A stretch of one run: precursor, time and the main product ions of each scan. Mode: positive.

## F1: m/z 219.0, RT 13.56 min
203.0 (100)
219.1 (16)
201.0 (6)
190.4 (5)
191.0 (4)

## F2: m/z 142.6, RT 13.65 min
119.8 (100)
114.0 (49)
130.1 (47)
125.0 (25)
142.9 (23)
126.2 (22)
102.0 (20)
138.4 (17)
115.0 (14)
101.0 (12)
116.8 (12)
136.8 (11)
131.6 (7)
112.8 (6)

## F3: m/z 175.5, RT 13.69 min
147.8 (100)
87.1 (43)
163.4 (41)
165.8 (40)
158.0 (39)
162.4 (37)
171.6 (34)
134.1 (32)
175.9 (29)
151.8 (29)
130.8 (28)
172.3 (26)
154.0 (24)
156.9 (21)
165.1 (14)
146.5 (12)
170.3 (12)
87.8 (11)
133.0 (11)
116.1 (10)
130.0 (8)
135.0 (8)
108.0 (8)
57.0 (6)
152.9 (6)
113.1 (6)
120.8 (4)

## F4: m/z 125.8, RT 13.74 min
85.0 (100)
125.6 (11)
122.3 (7)

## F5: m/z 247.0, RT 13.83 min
218.6 (100)
241.8 (56)
106.7 (31)
236.6 (27)
241.0 (13)
88.8 (13)
235.9 (13)
246.7 (12)
216.5 (12)
235.0 (11)
243.7 (10)
217.4 (9)
220.0 (8)
229.1 (8)
228.1 (7)
184.9 (7)
192.7 (7)
140.7 (5)
189.4 (5)
238.7 (5)
240.0 (4)
198.8 (4)

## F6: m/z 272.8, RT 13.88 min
273.2 (100)
267.9 (47)
255.0 (34)
244.8 (33)
241.5 (18)
226.0 (17)
266.7 (17)
237.1 (17)
243.7 (14)
253.2 (13)
215.0 (13)
204.9 (11)
256.1 (11)
128.4 (10)
211.2 (9)
218.7 (9)
99.1 (8)
231.2 (8)
227.2 (7)
269.9 (7)
257.1 (7)
199.2 (7)
212.3 (7)
86.1 (6)
253.9 (5)
248.8 (5)
203.2 (5)
135.2 (5)

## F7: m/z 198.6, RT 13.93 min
157.8 (100)
174.9 (31)
175.6 (31)
180.1 (29)
186.0 (23)
107.0 (22)
74.1 (22)
181.1 (19)
197.1 (18)
190.4 (17)
170.1 (16)
152.9 (15)
196.0 (13)
171.4 (12)
198.6 (12)
183.4 (11)
109.1 (10)
192.6 (9)
99.6 (8)
181.9 (8)
151.6 (8)
71.0 (7)
185.2 (7)
174.2 (7)
85.9 (6)
81.1 (5)
162.2 (5)
121.1 (4)

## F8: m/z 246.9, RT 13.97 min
218.6 (100)
241.8 (43)
236.2 (29)
106.6 (21)
241.1 (12)
152.6 (11)
174.8 (8)
216.9 (8)
247.2 (8)
234.8 (8)
183.3 (6)
229.0 (6)
232.6 (5)
169.1 (5)
131.1 (5)
236.9 (5)
228.2 (5)
222.5 (4)
224.4 (4)

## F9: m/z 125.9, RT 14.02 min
85.0 (100)
125.8 (22)
102.9 (6)
122.2 (4)
114.1 (4)

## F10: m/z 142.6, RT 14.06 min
130.2 (100)
119.9 (75)
138.7 (53)
142.9 (52)
114.1 (35)
102.2 (29)
124.9 (19)
100.5 (14)
119.0 (10)
128.0 (9)
137.9 (6)
95.7 (6)
96.8 (6)
123.6 (5)
60.1 (4)
106.9 (4)

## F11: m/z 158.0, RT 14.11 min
106.9 (100)
130.0 (75)
124.8 (32)
147.9 (32)
147.1 (16)
140.8 (6)

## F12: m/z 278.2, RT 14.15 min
166.1 (100)
278.1 (36)

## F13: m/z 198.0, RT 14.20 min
185.1 (100)
178.9 (74)
114.8 (64)
180.0 (62)
111.3 (41)
194.0 (40)
146.6 (40)
173.6 (37)
156.3 (26)
163.1 (25)
83.0 (25)
195.1 (24)
150.9 (23)
134.2 (21)
187.5 (19)
152.6 (18)
153.9 (18)
190.5 (18)
191.7 (17)
185.9 (14)
127.0 (13)
170.3 (11)
81.3 (11)
161.8 (11)
137.0 (10)
87.9 (10)
168.2 (9)
105.4 (9)

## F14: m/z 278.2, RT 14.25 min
166.1 (100)
278.2 (41)
151.1 (7)

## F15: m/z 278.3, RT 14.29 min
166.1 (100)
278.2 (35)
151.1 (8)

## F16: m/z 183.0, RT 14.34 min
182.7 (100)
141.9 (90)
159.6 (79)
141.0 (16)
164.9 (15)
171.3 (15)
158.5 (10)
157.2 (9)
154.1 (7)
180.8 (7)
137.1 (6)
177.9 (5)
170.7 (4)
127.0 (4)

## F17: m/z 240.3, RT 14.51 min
240.1 (100)
182.9 (26)
222.9 (8)
83.0 (7)
95.3 (7)
194.8 (5)
85.0 (4)
132.9 (4)
234.3 (4)
109.5 (4)
121.9 (4)
198.4 (4)
70.5 (3)
211.0 (3)
182.3 (3)
144.0 (2)
102.8 (2)
228.6 (2)
221.0 (2)
81.2 (2)
134.0 (2)
138.6 (1)
108.4 (1)
217.7 (1)
211.9 (1)
105.0 (1)
163.2 (1)
123.0 (1)

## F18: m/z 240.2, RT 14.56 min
240.1 (100)
182.8 (16)
132.8 (10)
176.9 (9)
108.8 (8)
224.6 (7)
222.9 (7)
121.8 (6)
212.4 (5)
89.2 (4)
195.0 (4)
211.0 (4)
230.8 (4)
181.9 (4)
219.6 (3)
165.1 (3)
237.8 (3)
95.2 (2)
208.0 (2)
234.5 (2)
204.0 (2)
210.2 (2)
185.5 (2)
216.6 (2)
222.0 (2)
213.2 (2)
105.1 (2)
114.1 (1)

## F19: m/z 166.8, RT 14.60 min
125.8 (100)
166.6 (82)
143.6 (57)
142.8 (6)

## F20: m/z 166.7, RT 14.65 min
125.8 (100)
143.5 (60)
166.7 (42)
151.1 (8)

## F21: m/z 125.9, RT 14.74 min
85.1 (100)
125.8 (19)
84.5 (9)
114.1 (7)
107.3 (6)

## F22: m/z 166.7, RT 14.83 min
125.8 (100)
166.7 (74)
143.7 (47)
143.0 (17)
125.1 (7)
151.3 (4)

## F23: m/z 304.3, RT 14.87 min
304.4 (100)
219.2 (52)
299.0 (44)
263.8 (41)
286.3 (34)
259.0 (32)
280.2 (28)
276.6 (28)
243.6 (23)
285.1 (19)
171.2 (19)
268.0 (18)
249.3 (18)
283.3 (17)
210.7 (17)
287.1 (16)
257.2 (16)
246.8 (14)
222.9 (13)
236.9 (12)
288.1 (12)
202.1 (12)
212.3 (11)
95.1 (11)
253.8 (11)
122.2 (10)
244.6 (10)
256.2 (9)

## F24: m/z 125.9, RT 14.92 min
85.0 (100)
125.7 (18)

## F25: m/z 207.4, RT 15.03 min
123.0 (100)
122.0 (54)
149.0 (14)
184.7 (13)
189.1 (9)
106.2 (7)
131.0 (7)
190.2 (5)
161.0 (5)
191.2 (5)
105.1 (4)

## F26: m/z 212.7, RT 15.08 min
195.1 (100)
166.7 (81)
193.9 (59)
170.5 (40)
200.1 (35)
190.2 (33)
209.8 (31)
171.2 (27)
184.7 (25)
207.4 (24)
93.8 (22)
178.0 (21)
199.1 (21)
176.6 (20)
151.0 (18)
197.1 (16)
165.9 (15)
130.1 (12)
211.0 (12)
114.3 (11)
188.7 (9)
155.9 (8)
191.5 (7)
164.4 (7)
93.0 (6)
147.9 (6)
157.7 (6)
88.0 (6)

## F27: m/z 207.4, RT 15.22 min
123.0 (100)
122.0 (76)
207.7 (18)
149.1 (14)
160.9 (11)
189.1 (10)
165.3 (10)
106.2 (9)
178.8 (8)
121.4 (8)
134.9 (7)
105.0 (7)
163.1 (6)
185.0 (5)
145.8 (5)
146.9 (5)
202.7 (4)
192.9 (4)

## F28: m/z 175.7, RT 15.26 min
87.0 (100)
175.8 (70)
133.8 (70)
147.8 (50)
170.7 (43)
165.7 (28)
158.1 (28)
157.3 (28)
130.9 (25)
172.0 (21)
135.0 (20)
129.9 (19)
173.0 (19)
151.8 (19)
156.3 (17)
160.5 (15)
141.4 (14)
166.4 (13)
148.6 (12)
149.5 (12)
158.9 (11)
152.5 (11)
117.0 (11)
119.5 (9)
107.9 (6)
161.1 (6)
60.1 (5)
143.0 (4)

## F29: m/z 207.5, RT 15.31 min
123.0 (100)
122.0 (96)
149.1 (23)
207.9 (15)
184.9 (10)
189.2 (8)
106.1 (7)
179.2 (7)
145.8 (6)
165.0 (6)
157.8 (6)
161.1 (5)
204.3 (5)
150.8 (5)
146.9 (4)
105.1 (4)
130.1 (4)
163.1 (4)

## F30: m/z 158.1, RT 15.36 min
102.0 (100)
142.7 (19)
106.8 (13)
116.0 (10)
147.6 (9)
83.6 (8)
141.7 (7)
46.0 (6)
140.4 (5)
129.9 (5)
124.7 (4)

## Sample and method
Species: Lichina pygmaea
Instrument: Ion Trap LC/MS Thermo
Preparation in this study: Total lichen extracts analysed by LC-MS on a Thermo ion trap instrument in positive ionisation mode.
Run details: extract: total extract; method: positive mode, ion trap LC-MS; material: lichen thallus
Study: Lichinaceae extracts positive mode
Keywords: Cyanolichens, Total extracts
Repository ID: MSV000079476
